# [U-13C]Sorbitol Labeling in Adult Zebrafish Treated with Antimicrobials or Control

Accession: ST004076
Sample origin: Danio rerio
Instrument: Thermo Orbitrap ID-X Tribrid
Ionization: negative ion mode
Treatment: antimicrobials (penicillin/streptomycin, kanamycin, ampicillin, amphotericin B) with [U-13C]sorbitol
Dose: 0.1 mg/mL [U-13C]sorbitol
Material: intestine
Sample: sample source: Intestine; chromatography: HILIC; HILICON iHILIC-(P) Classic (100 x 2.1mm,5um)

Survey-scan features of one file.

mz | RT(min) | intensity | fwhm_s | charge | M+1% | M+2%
157.996 | 13.35 | 5.5e3 | 6 | - | - | -
142.975 | 13.36 | 2.7e4 | 14 | - | - | -
426.023 | 13.36 | 2.1e4 | 7 | - | - | -
256.968 | 13.36 | 1.6e4 | 11 | 1 | 16 | -
490.858 | 13.36 | 5.4e3 | 10 | - | - | -
252.493 | 13.36 | 4.5e3 | 6 | - | - | -
156.987 | 13.37 | 8.8e4 | 8 | - | - | -
310.935 | 13.37 | 7.1e4 | 9 | - | - | -
156.996 | 13.37 | 6.7e4 | 15 | 1 | 10 | -
78.959 | 13.37 | 6.3e4 | 4 | - | - | -
543.946 | 13.37 | 2.5e4 | 6 | - | - | -
408.912 | 13.37 | 2.2e4 | 10 | 1 | 11 | 30
156.985 | 13.37 | 2.1e4 | 6 | - | - | -
158.971 | 13.37 | 1.1e4 | 6 | - | - | -
132.946 | 13.37 | 7.9e3 | 13 | - | - | -
158.985 | 13.37 | 7.8e3 | 4 | - | - | -
506.890 | 13.37 | 6.5e3 | 7 | - | - | -
452.902 | 13.37 | 5.0e3 | 9 | - | - | -
296.901 | 13.37 | 4.4e3 | 11 | - | - | -
141.013 | 13.37 | 4.3e3 | 6 | - | - | -
293.489 | 13.37 | 4.1e3 | 4 | 2 | 50 | -
450.923 | 13.38 | 3.2e4 | 9 | 1 | 16 | 29
174.952 | 13.38 | 1.8e4 | 3 | - | - | -
312.933 | 13.38 | 1.3e4 | 10 | - | - | -
114.981 | 13.38 | 9.4e3 | 6 | - | - | -
581.902 | 13.38 | 7.5e3 | 7 | 1 | 15 | -
212.957 | 13.38 | 7.2e3 | 13 | - | - | -
548.900 | 13.38 | 6.1e3 | 7 | - | - | -
156.995 | 13.39 | 1.5e5 | 13 | 1 | 4 | 43
392.881 | 13.39 | 1.3e4 | 10 | - | - | -
252.491 | 13.39 | 6.1e3 | 8 | - | - | -
293.486 | 13.39 | 4.6e3 | 7 | - | - | -
78.959 | 13.40 | 1.0e5 | 3 | - | - | -
263.475 | 13.40 | 5.5e3 | 6 | - | - | -
310.900 | 13.40 | 4.7e3 | 7 | - | - | -
143.971 | 13.40 | 4.6e3 | 7 | - | - | -
97.977 | 13.41 | 5.3e3 | 4 | - | - | -
213.916 | 13.41 | 6.5e3 | 12 | - | - | -
120.039 | 13.42 | 8.6e3 | 2 | - | - | -
354.924 | 13.42 | 7.2e3 | 9 | - | - | -
